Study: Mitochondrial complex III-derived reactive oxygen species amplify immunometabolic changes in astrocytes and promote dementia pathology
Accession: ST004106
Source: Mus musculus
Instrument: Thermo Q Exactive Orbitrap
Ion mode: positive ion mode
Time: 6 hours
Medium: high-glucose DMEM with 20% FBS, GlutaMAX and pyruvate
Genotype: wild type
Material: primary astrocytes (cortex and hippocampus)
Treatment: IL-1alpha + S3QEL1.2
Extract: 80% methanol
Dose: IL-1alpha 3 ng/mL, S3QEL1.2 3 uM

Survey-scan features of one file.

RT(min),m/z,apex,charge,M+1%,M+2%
15.03,183.110,3.4e5,-,-,-
15.03,779.609,4.4e4,-,-,-
15.03,261.120,3.2e4,-,-,-
15.06,380.857,1.0e5,-,-,-
15.06,357.933,1.0e5,-,-,-
15.06,340.063,7.9e4,-,-,-
15.06,220.925,5.1e4,-,-,-
15.06,306.075,4.5e4,-,-,-
15.06,222.055,3.3e4,-,-,-
15.08,161.135,6.3e4,-,-,-
15.08,714.641,5.3e4,-,-,-
15.08,779.427,3.5e4,-,-,-
15.12,714.809,5.6e4,-,-,-
15.12,436.866,5.4e4,-,-,-
15.12,218.149,3.2e4,-,-,-
15.14,779.335,4.1e4,-,-,-
15.16,240.925,1.2e5,-,-,-
15.16,300.983,8.7e4,-,-,-
15.16,412.894,6.0e4,-,-,-
15.19,424.101,2.8e5,1,16,-
15.19,434.985,2.4e5,1,10,-
15.19,262.906,1.7e5,-,-,-
15.19,456.966,8.4e4,-,-,-
15.19,452.011,8.1e4,-,-,-
15.19,300.891,7.9e4,-,-,-
15.19,460.836,6.3e4,-,-,-
15.19,446.083,6.1e4,-,-,-
15.19,322.965,3.6e4,-,-,-
15.19,337.933,3.3e4,-,-,-
15.21,243.983,5.7e4,-,-,-
15.21,857.569,3.3e4,-,-,-
15.25,183.974,1.6e5,-,-,-
15.25,263.027,1.0e5,-,-,-
15.25,458.847,5.9e4,-,-,-
15.25,456.858,3.4e4,-,-,-
15.25,360.883,3.3e4,-,-,-
15.25,382.865,3.3e4,-,-,-
15.27,164.930,1.0e5,-,-,-
15.27,372.035,7.9e4,-,-,-
15.29,158.922,6.1e4,-,-,-
15.29,266.966,5.6e4,-,-,-
15.29,128.953,3.6e4,-,-,-
15.32,203.006,5.9e4,-,-,-
15.32,355.944,3.9e4,-,-,-
15.34,487.213,6.9e4,-,-,-
15.34,466.112,6.1e4,-,-,-
15.34,275.978,4.3e4,-,-,-
15.34,331.944,4.2e4,-,-,-
15.34,313.933,3.3e4,-,-,-
15.36,665.924,5.0e4,-,-,-
15.38,741.920,7.7e4,1,24,20
15.38,567.963,5.6e4,-,-,-
15.38,763.901,5.6e4,-,-,-
15.40,545.981,2.2e5,1,12,-
15.40,563.977,2.1e5,1,22,14
15.40,643.942,1.6e5,1,26,-
15.40,562.994,9.0e4,-,-,-
15.40,585.959,3.6e4,-,-,-
15.40,152.056,3.2e4,-,-,-
15.43,581.004,6.3e4,-,-,-
15.43,104.082,3.5e4,-,-,-
15.45,586.993,9.7e4,1,30,-
15.47,325.160,3.8e5,1,14,-
15.47,264.053,7.8e4,-,-,-
15.47,347.142,6.4e4,-,-,-
15.49,341.003,2.0e5,-,-,-
15.49,692.080,4.2e4,-,-,-
15.51,362.984,5.8e4,-,-,-
15.51,504.981,4.5e4,-,-,-
15.53,358.029,9.3e4,-,-,-
15.53,545.964,5.6e4,-,-,-
15.53,790.048,4.0e4,-,-,-
15.55,484.994,5.3e4,-,-,-
15.58,670.102,1.5e5,1,25,-
15.58,174.123,5.9e4,-,-,-
15.58,779.518,5.4e4,-,-,-
15.58,465.000,4.3e4,-,-,-
15.60,189.134,1.4e5,-,-,-
15.60,163.107,6.3e4,-,-,-
15.60,487.108,5.5e4,-,-,-
15.60,857.369,4.6e4,-,-,-
15.62,692.072,5.4e4,-,-,-
15.62,130.078,5.1e4,-,-,-
15.64,130.081,1.2e5,-,-,-
15.64,425.014,8.2e4,-,-,-
15.64,533.121,5.0e4,-,-,-
15.64,631.111,3.7e4,-,-,-
15.66,511.156,1.1e5,-,-,-
15.66,149.023,4.7e4,-,-,-
15.66,151.087,4.2e4,-,-,-
15.66,857.569,3.5e4,-,-,-
15.68,147.104,1.9e5,-,-,-
15.68,101.107,1.1e5,-,-,-
15.68,308.217,6.5e4,-,-,-
15.68,142.086,5.1e4,-,-,-
15.70,81.045,4.7e5,-,-,-
15.70,146.165,1.0e5,-,-,-
15.70,147.126,9.2e4,-,-,-
15.70,140.082,3.4e4,-,-,-
15.70,755.233,3.1e4,-,-,-
